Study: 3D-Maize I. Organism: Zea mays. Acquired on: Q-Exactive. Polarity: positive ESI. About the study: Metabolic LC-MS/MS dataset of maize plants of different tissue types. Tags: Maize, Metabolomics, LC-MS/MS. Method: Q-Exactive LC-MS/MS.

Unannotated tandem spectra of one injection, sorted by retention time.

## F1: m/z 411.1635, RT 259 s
strong (>30%): 411.1624
weak (<5%): 107.6395 129.1000 161.0613 203.4258

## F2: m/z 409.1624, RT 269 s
strong (>30%): 409.1621
weak (<5%): 289.1086

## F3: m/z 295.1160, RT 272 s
strong (>30%): 295.1155
medium (5-30%): 87.0454 90.9781 95.0866 172.0969 232.9313 250.9374
weak (<5%): 103.0770 155.0717 158.9657 251.1267 254.1032

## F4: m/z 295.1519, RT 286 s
strong (>30%): 133.0649 172.0992
medium (5-30%): 81.0709 84.9610 87.0453 89.0608 90.9781 95.0867 101.0610 117.0720 121.1023 158.9661 173.0817 225.1149 232.9280 249.1500 250.9418 254.1015 277.2195 279.1987
weak (<5%): 109.1023 249.1867

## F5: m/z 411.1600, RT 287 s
strong (>30%): 411.1619
weak (<5%): 87.0454 121.0063 122.1232 147.0464 188.0938 202.1108 250.1364 268.9299 301.1461

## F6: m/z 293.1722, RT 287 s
strong (>30%): 87.0455 90.9781 113.0613 158.9655 172.0992 220.0674 229.0738 249.1492 272.0988
medium (5-30%): 86.0611 95.0868 105.0707 109.1022 147.0399 151.1137 193.1236 237.1153 247.1710

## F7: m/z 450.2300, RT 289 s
strong (>30%): 155.0703 433.2065
medium (5-30%): 111.0456 156.0757 173.0806 217.1074 389.1888 434.2119
weak (<5%): 81.0718 129.0564 199.0990 235.2103

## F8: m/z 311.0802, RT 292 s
strong (>30%): 128.9860 146.9965 295.2269 311.0800
medium (5-30%): 83.0861 84.9612 110.9770 165.0070 174.9937 201.0074 219.0173 265.0793 266.9137 277.2165 283.0897
weak (<5%): 81.0710 95.0866 99.0818 120.9826 193.0052 248.9036 257.0716

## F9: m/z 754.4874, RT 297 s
strong (>30%): 184.0734 437.1937
medium (5-30%): 438.1975
weak (<5%): 86.0979 125.0007 207.0565 238.9608 316.9144 692.1359

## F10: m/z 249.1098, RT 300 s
strong (>30%): 249.1137
medium (5-30%): 79.0554 81.0713 86.0615
weak (<5%): 87.0199 87.0451 95.0506 95.0867 107.0869 109.1024 111.0452 115.0765 119.0866 129.0561 135.1185 149.1346 158.8970 171.1145 205.1606 231.1403 233.1919 241.9105

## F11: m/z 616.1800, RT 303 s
strong (>30%): 557.1635 616.1788
medium (5-30%): 498.1577 558.1750
weak (<5%): 85.9443 147.9211 177.0680 499.1643

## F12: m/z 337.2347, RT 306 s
strong (>30%): 81.0709 83.0866 89.0609 95.0866 105.0709 107.0873 109.1024 119.0870 121.1026 124.9387 133.1024 135.1183 155.1089 273.2247 275.2021 291.1640 291.1986 293.2146 301.2208 303.2360 319.2314 321.2473

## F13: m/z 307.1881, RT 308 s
strong (>30%): 95.0867 261.1835 289.1443 289.2194
medium (5-30%): 81.0711 87.0454 107.0868 109.1024 119.0870 121.1022 123.1181 135.1187 175.0405 185.1352 191.1452 263.1658 263.2032 271.1358 271.2106 286.1157 290.1507 291.2005

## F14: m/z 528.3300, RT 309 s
strong (>30%): 441.2610 442.2643 528.3296
medium (5-30%): 425.2664 426.2693 469.2553
weak (<5%): 174.1486 266.1119 443.2663 470.2581

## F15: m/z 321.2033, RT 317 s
strong (>30%): 321.2045
medium (5-30%): 109.1029 123.1183 275.2037 275.2412 285.2217 303.2317 304.2407
weak (<5%): 81.0712 95.0872 107.0871 119.0872 121.1026 133.1029 135.1184 149.0246 149.1343 185.1562 189.1669 251.1303 277.1138 277.1823

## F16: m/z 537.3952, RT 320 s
strong (>30%): 537.3947
weak (<5%): 184.0758

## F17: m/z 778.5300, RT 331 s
strong (>30%): 184.0734
medium (5-30%): 86.0970 125.0001 146.9818 595.4702 719.4642 778.5347
weak (<5%): 81.0713 89.0611 93.0715 95.0869 104.1082 109.1027 133.0877 185.0770 573.5002 574.5032 596.4739 597.4812 720.4642 721.4786

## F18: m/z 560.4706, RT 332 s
strong (>30%): 89.0609 143.0180 479.3497 501.3389
medium (5-30%): 93.9348 132.9594 133.0871 177.1153 239.0957 300.0169 367.2279

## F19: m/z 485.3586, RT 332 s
strong (>30%): 190.1253 192.1410 264.1276 282.1333 311.3002
medium (5-30%): 83.0868 85.0657 87.0452 95.0868 107.0500 163.1133 165.1292 165.8026 234.8920 236.1307 281.1058 283.1404 387.7307

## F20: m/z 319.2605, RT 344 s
strong (>30%): 95.0869 109.1029 113.0613
medium (5-30%): 81.0713 83.0869 85.1026 87.0451 89.0611 93.0711 97.1022 107.0865 114.0647 121.1029 123.1179 135.0670 135.1183 149.1338 189.1656 275.2398 282.2823 301.1476 303.2348

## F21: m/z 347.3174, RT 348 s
strong (>30%): 89.0612 151.0966
medium (5-30%): 81.0710 83.0865 85.1027 87.0450 95.0818 95.0871 109.1027 119.0867 121.1024 123.1181 133.0874 149.0254 149.1341 161.1349 174.1301 175.1492 177.1660 303.2349 331.2245
weak (<5%): 133.1031

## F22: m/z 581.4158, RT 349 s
strong (>30%): 223.1440 283.2629 325.2123 409.2691 521.3951 522.3973
medium (5-30%): 89.0613 205.1331 224.1510 251.1390 269.1492 279.2065 307.2010 311.1660 326.2156 335.1978 335.2743 367.2222 423.2885 437.3387 497.3597 581.4185

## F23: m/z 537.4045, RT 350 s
strong (>30%): 283.2629 413.3238 537.4054
medium (5-30%): 85.0775 213.0793 262.1078 284.2713 414.3283 457.3599 477.3160
weak (<5%): 81.0712 87.0930 89.0606 95.0871 97.1024 109.1025 133.0876 220.1001 236.1321 280.1219 298.1346 425.2202

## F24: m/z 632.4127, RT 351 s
strong (>30%): 211.0965 632.4120
medium (5-30%): 81.0712 144.0672 212.1032 271.1176 460.2760 572.3916 573.3976
weak (<5%): 85.0772 95.0869 96.0457 121.1017 153.0929 193.0880 207.1038 234.1515 242.1051 253.1090 272.1247 308.1563 520.2950

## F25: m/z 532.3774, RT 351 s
strong (>30%): 143.0161 213.0758
medium (5-30%): 89.0061 89.0611 95.0871 115.0216 133.0874 139.0772 149.0618 167.0726 177.0911 185.0808 195.0655 214.0792 269.1381 329.2130 343.2174 532.3706
weak (<5%): 121.0658 177.0569 377.1921 447.3522

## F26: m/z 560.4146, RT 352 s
strong (>30%): 95.0867 336.1449 448.2757
medium (5-30%): 81.0714 85.0774 87.0453 97.1022 107.0868 109.1021 120.0275 144.9011 147.0459 177.0916 213.0779 241.1105 266.9756 300.2432 318.1345 448.2169 449.2769 515.4223

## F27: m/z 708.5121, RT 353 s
strong (>30%): 439.2030 495.2658 496.2693 551.3284 607.3911 663.4534
medium (5-30%): 327.0779 383.1406 384.1443 440.2062 497.2724 552.3323 608.3947 609.3991 664.4567
weak (<5%): 305.1493 317.2274 328.0821 389.2084 441.2086 553.3333 665.4614

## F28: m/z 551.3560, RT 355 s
strong (>30%): 185.0809 551.3549
medium (5-30%): 95.0870 139.0771 167.0727 379.2160 491.3330
weak (<5%): 81.0712 85.0773 89.0608 110.0725 121.0662 123.0820 135.1184 183.0661 186.0873 225.1269 252.1258 298.3502 439.2364 440.2410 492.3462

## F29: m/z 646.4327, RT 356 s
strong (>30%): 646.4289
medium (5-30%): 207.1389 216.1385 225.1127 234.1489 262.1442 280.1546 285.1330 362.1656 474.2830 475.2852 534.3057 586.4086 587.4081
weak (<5%): 85.0774 216.1034 244.1368 298.1702 302.1407 414.2706 526.3960 535.3155

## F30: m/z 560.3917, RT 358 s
strong (>30%): 560.3919
medium (5-30%): 153.0911 181.0860 199.0966 236.1280 254.1386 305.1721 388.2450 403.2033 448.2668 500.3711 501.3745
weak (<5%): 181.1249 190.1229 197.0837 208.1330 276.1258 347.1469 389.2563 449.2800 459.2746 515.3387
